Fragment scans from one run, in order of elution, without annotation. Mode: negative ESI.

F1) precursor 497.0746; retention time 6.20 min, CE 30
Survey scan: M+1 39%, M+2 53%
461.099 100
462.096 12
227.936 9
119.030 8
279.790 8
274.882 8

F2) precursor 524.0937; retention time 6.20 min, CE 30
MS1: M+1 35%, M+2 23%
61.988 100
391.234 87
392.237 21
469.210 8
139.955 3
338.817 3

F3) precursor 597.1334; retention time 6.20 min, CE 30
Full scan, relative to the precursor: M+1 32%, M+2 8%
551.310 100
199.848 53
202.943 52
340.938 49

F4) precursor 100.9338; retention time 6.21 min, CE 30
100.934 100
73.030 1

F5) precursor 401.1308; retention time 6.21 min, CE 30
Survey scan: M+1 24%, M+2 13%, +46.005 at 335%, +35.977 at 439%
269.034 100
270.035 7
251.024 6
383.122 1
238.987 1

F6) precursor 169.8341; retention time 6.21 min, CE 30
134.866 100
169.835 38
132.868 34
125.026 12
43.921 6
163.074 6

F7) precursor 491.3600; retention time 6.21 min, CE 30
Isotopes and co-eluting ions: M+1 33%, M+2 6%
433.264 100
434.266 13

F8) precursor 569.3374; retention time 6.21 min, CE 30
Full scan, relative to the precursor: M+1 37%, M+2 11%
391.235 100
392.236 12
523.335 4
391.170 4
424.053 2
543.474 2
187.918 2
316.255 2

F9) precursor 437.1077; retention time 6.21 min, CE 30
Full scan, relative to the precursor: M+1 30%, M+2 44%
269.034 100
401.133 8
152.996 8
270.035 6
269.072 3
269.003 2

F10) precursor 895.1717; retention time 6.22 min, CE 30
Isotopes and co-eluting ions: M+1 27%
509.062 100
549.076 75
649.103 73
469.049 71
629.101 64
589.088 63
529.065 62
609.091 62
489.052 62
569.080 58

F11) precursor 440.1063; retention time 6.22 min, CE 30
269.035 100
270.033 49
271.033 40
126.923 30
355.876 30
79.032 29

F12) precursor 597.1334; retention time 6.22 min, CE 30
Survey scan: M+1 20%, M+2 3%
287.030 100
307.039 91
484.956 81
103.041 81
551.307 81
431.095 78
391.076 53
432.092 49
371.072 49
552.312 49

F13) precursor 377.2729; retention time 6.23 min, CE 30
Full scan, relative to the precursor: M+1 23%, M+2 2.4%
141.350 100
96.449 85
57.170 78
211.984 72
104.926 64

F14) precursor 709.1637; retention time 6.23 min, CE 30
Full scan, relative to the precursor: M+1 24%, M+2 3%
443.086 100
463.095 93
523.113 90
403.076 78
524.117 61
423.081 60
363.061 60
383.068 56
464.100 45
323.050 41

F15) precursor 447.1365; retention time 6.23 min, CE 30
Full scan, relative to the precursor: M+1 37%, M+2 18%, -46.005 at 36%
270.035 100
271.032 98
269.034 84
403.132 8
73.106 7
135.083 6
73.101 6
178.994 5

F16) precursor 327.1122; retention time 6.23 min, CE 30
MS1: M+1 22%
240.301 100
106.923 87
54.016 85

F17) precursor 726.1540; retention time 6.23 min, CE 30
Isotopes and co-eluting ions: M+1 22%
279.233 100
680.616 79
646.486 69
406.177 60
408.049 54

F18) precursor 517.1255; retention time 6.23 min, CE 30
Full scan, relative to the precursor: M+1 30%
347.012 100
470.218 55
349.010 40
213.001 32
130.036 29
334.179 28
348.013 27

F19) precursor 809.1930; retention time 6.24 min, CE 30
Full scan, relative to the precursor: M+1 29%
583.129 100
100.934 43
563.128 40
463.094 31
503.108 31
603.144 27
331.266 25
523.116 23

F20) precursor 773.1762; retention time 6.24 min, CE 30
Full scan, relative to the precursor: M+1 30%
281.249 100
283.265 12
567.122 10
487.095 9
467.089 9
507.101 8
641.001 7
168.043 7
309.280 7
282.252 6

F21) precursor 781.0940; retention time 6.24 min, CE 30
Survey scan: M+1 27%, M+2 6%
116.929 100
367.358 11
99.926 7
117.929 5
241.013 5
241.217 4
608.443 4
207.240 3
152.996 3
259.025 3

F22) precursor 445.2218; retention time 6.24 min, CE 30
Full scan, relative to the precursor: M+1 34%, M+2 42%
361.153 100
360.158 89
278.935 59
424.806 48
50.982 47

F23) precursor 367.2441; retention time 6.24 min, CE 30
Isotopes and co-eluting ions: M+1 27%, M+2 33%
304.859 100
309.122 96
308.193 93
161.131 93

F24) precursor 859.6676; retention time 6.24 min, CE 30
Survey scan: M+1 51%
799.665 100
798.659 82
168.043 44
307.265 18
283.266 9
800.668 9
308.268 8
797.657 6
309.281 6
284.267 3

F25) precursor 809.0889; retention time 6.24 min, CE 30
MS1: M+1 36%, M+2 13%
583.136 100
100.934 68
563.127 41
331.266 40
331.033 39
552.942 32
88.893 29

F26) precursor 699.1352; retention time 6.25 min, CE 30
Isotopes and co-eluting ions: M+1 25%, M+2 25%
374.292 100
283.263 97
267.232 64
281.250 61
130.051 58
152.997 54
512.170 50
114.141 46
118.052 45
75.009 42

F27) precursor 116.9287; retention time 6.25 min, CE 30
116.929 100
99.926 2

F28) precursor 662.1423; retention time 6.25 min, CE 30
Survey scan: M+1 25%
511.170 100
512.170 70
142.525 25
137.957 24

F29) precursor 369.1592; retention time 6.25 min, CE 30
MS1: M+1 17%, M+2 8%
323.333 100
168.989 65
323.156 29
209.068 13
307.813 12

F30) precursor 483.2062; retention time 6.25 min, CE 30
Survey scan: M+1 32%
395.226 100
100.934 85
265.090 52
239.112 51
237.096 35
209.101 21
392.239 19
82.997 19
395.174 18

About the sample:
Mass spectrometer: Thermo Orbitrap Exploris 120
Study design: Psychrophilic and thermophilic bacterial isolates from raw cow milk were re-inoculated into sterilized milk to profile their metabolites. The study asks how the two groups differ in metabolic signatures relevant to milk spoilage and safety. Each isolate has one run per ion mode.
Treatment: thermophilic isolate inoculated, 55 C for 48 hours
Group: thermophile
Strain: isolate ER1
Material: sterilized milk culture
Method: negative ion mode
Title: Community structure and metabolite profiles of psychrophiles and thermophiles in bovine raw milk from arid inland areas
